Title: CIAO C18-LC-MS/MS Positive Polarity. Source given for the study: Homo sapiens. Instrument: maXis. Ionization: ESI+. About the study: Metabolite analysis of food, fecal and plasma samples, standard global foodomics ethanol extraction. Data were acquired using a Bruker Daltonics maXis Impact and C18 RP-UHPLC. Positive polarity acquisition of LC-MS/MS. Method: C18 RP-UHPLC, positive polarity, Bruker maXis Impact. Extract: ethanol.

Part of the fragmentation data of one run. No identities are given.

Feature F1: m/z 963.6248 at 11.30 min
963.6252 [100%]
309.2778 [42%]
310.2820 [11%]
622.0306 [6%]
133.0847 [3%]
89.0583 [3%]
123.0788 [2%]
123.0418 [2%]
283.2642 [2%]
177.1094 [1%]
569.3099 [1%]
961.6570 [1%]

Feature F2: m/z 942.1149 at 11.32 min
942.1111 [100%]
309.2780 [35%]
310.2801 [11%]
133.0840 [4%]
622.0267 [3%]
283.2614 [3%]
123.0781 [2%]
265.2529 [2%]
525.2894 [2%]
123.0407 [2%]
115.0757 [2%]
157.0863 [2%]
197.0800 [1%]
237.1093 [1%]
111.0792 [1%]
181.0813 [1%]
113.0569 [1%]
101.0589 [1%]
209.0794 [1%]
109.0623 [1%]
135.1161 [1%]
137.0568 [1%]

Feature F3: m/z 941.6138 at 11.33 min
941.6099 [100%]
309.2773 [44%]
310.2820 [8%]
622.0284 [4%]
133.0840 [3%]
481.2617 [2%]
123.0786 [2%]
283.2646 [2%]
569.3125 [2%]
181.0828 [2%]
525.2834 [2%]
197.0771 [1%]
177.1090 [1%]

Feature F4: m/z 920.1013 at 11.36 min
920.1005 [100%]
309.2774 [32%]
310.2815 [8%]
123.0403 [4%]
123.0785 [4%]
622.0314 [3%]
267.1161 [2%]
195.0968 [2%]
137.0940 [2%]
115.0730 [2%]
181.0821 [2%]
499.2523 [2%]
255.1186 [2%]
209.0770 [2%]
283.1152 [2%]
135.1176 [2%]
329.1570 [1%]
237.1075 [1%]
457.2400 [1%]
918.4857 [1%]
139.0722 [1%]
271.1142 [1%]

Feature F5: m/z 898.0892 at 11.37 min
898.0857 [100%]
309.2777 [39%]
310.2792 [7%]
123.0773 [4%]
255.1193 [3%]
121.0981 [3%]
169.0860 [3%]
157.0851 [3%]
123.0394 [2%]
461.2328 [2%]
197.0767 [2%]
124.0858 [2%]
181.0843 [2%]
403.1935 [2%]
133.0847 [2%]
441.2438 [2%]
469.2357 [2%]
525.2805 [2%]
237.1080 [2%]
481.3463 [2%]
367.1691 [2%]
431.1869 [2%]

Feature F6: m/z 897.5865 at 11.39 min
897.5847 [100%]
309.2774 [37%]
310.2796 [8%]
137.0558 [5%]
123.0405 [5%]
197.0777 [3%]
223.0913 [3%]
181.0807 [3%]
195.0979 [3%]
209.0742 [3%]
255.1198 [3%]
95.0850 [2%]
123.0816 [2%]
211.0911 [2%]
459.2104 [2%]
443.2216 [2%]
133.0841 [2%]
97.0612 [2%]
499.2517 [2%]
283.2576 [2%]
125.0568 [2%]
467.2407 [2%]

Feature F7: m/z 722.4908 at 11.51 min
551.3282 [100%]
495.2646 [94%]
607.3909 [94%]
663.4532 [70%]
608.3945 [41%]
552.3318 [40%]
496.2690 [30%]
664.4543 [28%]
685.4371 [24%]
439.2047 [17%]
123.0775 [10%]
553.3343 [8%]
609.4003 [8%]
665.4655 [7%]
686.4401 [6%]
123.0389 [6%]
329.1559 [5%]
497.2727 [5%]
124.0850 [4%]
223.0924 [4%]
197.0773 [4%]
195.0976 [4%]

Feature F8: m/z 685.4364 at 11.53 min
685.4360 [100%]
329.1542 [8%]
123.0400 [5%]
369.1896 [5%]
255.1173 [4%]
181.0832 [4%]
381.1888 [4%]
123.0793 [4%]
341.1574 [4%]
137.0548 [4%]
137.0943 [4%]
223.0931 [4%]
179.1047 [3%]
387.2010 [3%]
195.0967 [3%]
123.1156 [3%]
209.0773 [3%]
97.0625 [3%]
124.0857 [3%]
379.1752 [3%]
399.1960 [3%]
197.0776 [3%]

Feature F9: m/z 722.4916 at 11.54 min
551.3285 [100%]
495.2662 [87%]
607.3907 [87%]
663.4537 [63%]
552.3318 [39%]
608.3942 [36%]
664.4568 [32%]
496.2704 [27%]
685.4373 [22%]
439.2040 [18%]
609.3970 [8%]
553.3353 [7%]
686.4445 [6%]
665.4623 [6%]
440.2062 [6%]
497.2737 [5%]
123.0781 [4%]
383.1399 [4%]
403.1949 [4%]
329.1572 [3%]
255.1194 [3%]

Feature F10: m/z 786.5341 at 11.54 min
124.0854 [100%]
184.0711 [52%]
607.3909 [49%]
551.3276 [39%]
495.2663 [36%]
663.4553 [35%]
608.3941 [22%]
664.4548 [18%]
552.3305 [18%]
496.2676 [12%]
125.0883 [10%]
123.0788 [6%]
122.0942 [5%]
439.1987 [5%]
553.3398 [5%]
387.2003 [4%]
255.1182 [4%]
665.4542 [4%]
181.0803 [4%]
237.1107 [4%]
195.0973 [4%]
295.1489 [4%]

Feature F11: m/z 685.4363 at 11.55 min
685.4357 [100%]
329.1556 [6%]
123.0795 [4%]
387.1983 [3%]
209.0767 [3%]
181.0819 [3%]
137.0560 [3%]
341.1564 [3%]
255.1209 [3%]
123.0420 [3%]
197.0777 [2%]
195.0972 [2%]
97.0638 [2%]
683.5939 [2%]
99.0436 [2%]
323.1472 [2%]
165.0887 [2%]
237.1099 [2%]
253.1387 [2%]
121.0621 [2%]
367.1739 [2%]
311.1429 [2%]

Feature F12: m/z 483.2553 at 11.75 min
124.0857 [100%]
123.0793 [35%]
123.0401 [30%]
237.1091 [27%]
97.0631 [23%]
193.0817 [18%]
195.0982 [18%]
255.1206 [16%]
99.0422 [15%]
177.0896 [14%]
209.0778 [14%]
483.2564 [13%]
481.2874 [12%]
137.0971 [12%]
121.0620 [10%]
235.1273 [10%]
123.1176 [10%]
351.1732 [10%]
137.0562 [10%]
121.1002 [10%]
207.1001 [10%]
481.2324 [10%]

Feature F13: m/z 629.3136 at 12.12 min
329.1563 [100%]
255.1171 [72%]
123.0398 [58%]
323.1453 [47%]
341.1570 [45%]
193.0813 [43%]
325.1606 [41%]
197.0758 [40%]
181.0799 [39%]
137.0558 [34%]
209.0767 [31%]
295.1506 [31%]
313.1582 [30%]
195.0978 [29%]
237.1096 [29%]
183.0629 [26%]
385.1818 [26%]
267.1186 [25%]
309.1693 [24%]
123.0780 [22%]
311.1461 [22%]
343.1671 [20%]

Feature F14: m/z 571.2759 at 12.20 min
123.0403 [100%]
329.1559 [74%]
255.1219 [52%]
197.0771 [51%]
195.0980 [49%]
237.1066 [42%]
313.1621 [42%]
295.1502 [35%]
137.0553 [35%]
181.0829 [31%]
209.0777 [30%]
177.0874 [29%]
325.1579 [29%]
179.1045 [28%]
183.0598 [27%]
569.2928 [26%]
330.1607 [23%]
267.1203 [23%]
253.1008 [21%]
269.1364 [21%]
251.1241 [21%]
179.0667 [20%]

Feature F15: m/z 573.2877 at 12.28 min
329.1579 [100%]
123.0403 [79%]
255.1201 [65%]
181.0817 [58%]
197.0778 [56%]
237.1069 [50%]
195.0985 [41%]
137.0555 [36%]
179.0659 [34%]
267.1180 [34%]
313.1604 [33%]
193.0834 [31%]
209.0775 [31%]
311.1433 [30%]
571.3096 [27%]
295.1517 [26%]
211.0961 [24%]
223.0950 [22%]
327.1383 [21%]
239.0865 [21%]
269.1349 [21%]
183.0620 [21%]

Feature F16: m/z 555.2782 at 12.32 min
123.0405 [100%]
181.0825 [65%]
195.0972 [46%]
209.0774 [38%]
137.0555 [37%]
223.0918 [33%]
237.1088 [32%]
193.0829 [31%]
253.1040 [29%]
293.1703 [27%]
295.1498 [26%]
255.1178 [26%]
295.1122 [25%]
179.1026 [24%]
313.1639 [24%]
283.1167 [21%]
197.0768 [21%]
183.0610 [20%]
235.1303 [20%]
267.1151 [20%]
121.0607 [20%]
177.0867 [19%]

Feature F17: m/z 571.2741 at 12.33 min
329.1571 [100%]
123.0416 [70%]
181.0815 [55%]
255.1187 [49%]
197.0772 [48%]
313.1588 [41%]
137.0567 [41%]
209.0770 [36%]
267.1197 [36%]
195.0973 [31%]
237.1089 [31%]
253.1021 [30%]
183.0608 [25%]
297.1297 [23%]
251.1228 [22%]
295.1120 [22%]
325.1625 [22%]
295.1522 [20%]
193.0845 [20%]
569.2916 [20%]
341.1563 [19%]
253.1387 [19%]

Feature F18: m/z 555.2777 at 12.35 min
123.0412 [100%]
181.0826 [77%]
237.1072 [52%]
209.0774 [48%]
195.0977 [44%]
193.0831 [43%]
223.0939 [38%]
329.1549 [36%]
177.0889 [35%]
295.1535 [35%]
251.1240 [34%]
137.0541 [33%]
553.2871 [32%]
295.1153 [31%]
293.1346 [30%]
313.1631 [29%]
179.0664 [29%]
311.1474 [28%]
163.0716 [27%]
179.1031 [27%]
267.1207 [26%]
197.0765 [26%]

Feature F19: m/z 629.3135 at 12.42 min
329.1570 [100%]
123.0408 [60%]
255.1195 [53%]
181.0820 [45%]
137.0549 [44%]
341.1559 [44%]
323.1467 [37%]
197.0782 [35%]
325.1611 [35%]
313.1640 [34%]
195.0987 [32%]
237.1084 [30%]
209.0776 [29%]
311.1463 [27%]
183.0607 [26%]
235.1278 [25%]
211.0903 [25%]
327.1465 [23%]
295.1483 [20%]
385.1815 [19%]
193.0812 [19%]
309.1293 [19%]

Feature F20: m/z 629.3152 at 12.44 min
329.1564 [100%]
123.0411 [56%]
181.0829 [43%]
255.1189 [38%]
137.0550 [35%]
197.0774 [34%]
237.1088 [34%]
209.0774 [33%]
313.1628 [32%]
183.0611 [27%]
341.1566 [26%]
325.1605 [24%]
323.1433 [24%]
253.1039 [21%]
311.1467 [19%]
327.1439 [19%]
195.0981 [17%]
253.1384 [16%]
369.1867 [16%]
309.1298 [16%]
295.1462 [16%]
179.0660 [16%]

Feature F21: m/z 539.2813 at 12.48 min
123.0402 [100%]
181.0817 [63%]
209.0782 [48%]
195.0984 [45%]
237.1071 [42%]
193.0808 [39%]
539.2824 [35%]
295.1509 [32%]
277.1379 [28%]
537.2993 [28%]
295.1122 [26%]
235.1296 [25%]
223.0914 [25%]
179.1052 [25%]
197.0763 [25%]
177.0887 [23%]
253.1036 [23%]
293.1378 [23%]
282.2778 [22%]
279.1181 [21%]
221.1125 [21%]
179.0670 [21%]

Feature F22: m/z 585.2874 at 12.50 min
329.1563 [100%]
123.0399 [84%]
209.0767 [71%]
197.0774 [60%]
181.0829 [59%]
255.1194 [55%]
313.1612 [44%]
195.0982 [41%]
223.0937 [37%]
295.1535 [35%]
341.1576 [34%]
183.0615 [32%]
311.1439 [31%]
193.0833 [30%]
325.1617 [30%]
137.0560 [30%]
283.1133 [29%]
267.1175 [29%]
237.1103 [27%]
585.2959 [27%]
323.1475 [27%]
251.1239 [26%]

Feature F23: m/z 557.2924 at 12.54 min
123.0405 [100%]
181.0827 [92%]
137.0557 [66%]
255.1200 [66%]
209.0780 [65%]
237.1084 [61%]
223.0931 [51%]
179.0664 [51%]
195.0986 [50%]
197.0762 [46%]
295.1496 [42%]
313.1611 [40%]
311.1458 [37%]
555.2769 [36%]
267.1180 [35%]
183.0616 [33%]
253.1036 [33%]
179.1030 [32%]
121.0622 [32%]
329.1578 [30%]
177.0872 [29%]
193.0822 [27%]

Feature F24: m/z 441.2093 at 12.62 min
123.0407 [100%]
237.1084 [82%]
255.1178 [73%]
197.0756 [71%]
181.0816 [59%]
209.0768 [50%]
137.0569 [50%]
193.0813 [44%]
223.0928 [43%]
183.0614 [42%]
267.1192 [37%]
253.1028 [37%]
235.1294 [36%]
179.0663 [36%]
439.2308 [36%]
295.1505 [35%]
195.0974 [32%]
311.1437 [30%]
177.0852 [28%]
237.1412 [27%]
121.0603 [26%]
441.2087 [23%]

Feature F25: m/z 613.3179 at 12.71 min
329.1565 [100%]
123.0400 [90%]
181.0817 [84%]
209.0771 [66%]
137.0551 [54%]
295.1506 [53%]
313.1637 [52%]
237.1085 [51%]
197.0780 [51%]
193.0826 [45%]
613.3160 [41%]
183.0599 [40%]
211.0937 [38%]
253.1040 [35%]
235.1291 [35%]
311.1446 [34%]
323.1446 [32%]
255.1201 [32%]
195.0963 [31%]
223.0924 [30%]
341.1552 [29%]
309.1302 [28%]

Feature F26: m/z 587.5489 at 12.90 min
587.5490 [100%]
329.1557 [18%]
255.1192 [13%]
209.0779 [12%]
181.0823 [11%]
123.0404 [9%]
197.0765 [8%]
195.0975 [8%]
137.0552 [7%]
223.0909 [7%]
237.1091 [7%]
313.1604 [6%]
325.1599 [6%]
311.1462 [6%]
183.0622 [5%]
295.1477 [5%]
267.1179 [5%]
585.2938 [4%]
235.1315 [4%]
253.1053 [4%]
283.1131 [4%]
341.1574 [4%]

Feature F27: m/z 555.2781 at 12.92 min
123.0403 [100%]
181.0827 [74%]
237.1089 [58%]
223.0934 [50%]
197.0771 [47%]
137.0563 [47%]
195.0973 [46%]
251.1234 [46%]
209.0760 [43%]
255.1186 [38%]
179.0658 [36%]
295.1151 [30%]
193.0814 [30%]
177.0869 [29%]
309.1677 [29%]
555.2725 [29%]
293.1350 [28%]
267.1218 [26%]
235.1310 [25%]
163.0701 [25%]
295.1523 [25%]
281.1349 [24%]

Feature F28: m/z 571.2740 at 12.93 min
123.0404 [100%]
329.1573 [86%]
181.0825 [73%]
197.0777 [59%]
195.0989 [51%]
255.1205 [51%]
209.0779 [47%]
237.1093 [47%]
267.1184 [43%]
253.1034 [42%]
223.0936 [41%]
313.1619 [41%]
295.1495 [39%]
137.0569 [37%]
325.1595 [36%]
183.0626 [33%]
221.1144 [29%]
283.1134 [28%]
569.2944 [28%]
193.0841 [27%]
211.0935 [27%]
253.1390 [25%]

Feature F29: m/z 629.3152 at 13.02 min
329.1563 [100%]
123.0402 [53%]
341.1595 [41%]
181.0813 [41%]
255.1195 [39%]
137.0565 [38%]
197.0770 [35%]
311.1448 [34%]
209.0769 [30%]
313.1621 [30%]
195.0971 [29%]
183.0618 [29%]
267.1161 [28%]
237.1072 [27%]
325.1609 [25%]
323.1481 [23%]
251.1236 [21%]
295.1491 [21%]
369.1866 [21%]
629.3136 [20%]
193.0821 [19%]
211.0928 [18%]

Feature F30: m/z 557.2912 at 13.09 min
123.0404 [100%]
181.0822 [98%]
255.1189 [85%]
195.0974 [64%]
197.0764 [64%]
209.0762 [63%]
237.1092 [54%]
137.0572 [51%]
223.0933 [50%]
179.0661 [45%]
313.1608 [44%]
295.1515 [43%]
253.1402 [43%]
193.0822 [39%]
267.1191 [38%]
183.0619 [36%]
329.1549 [35%]
557.2950 [35%]
311.1461 [35%]
253.1034 [34%]
555.3099 [34%]
295.1131 [34%]
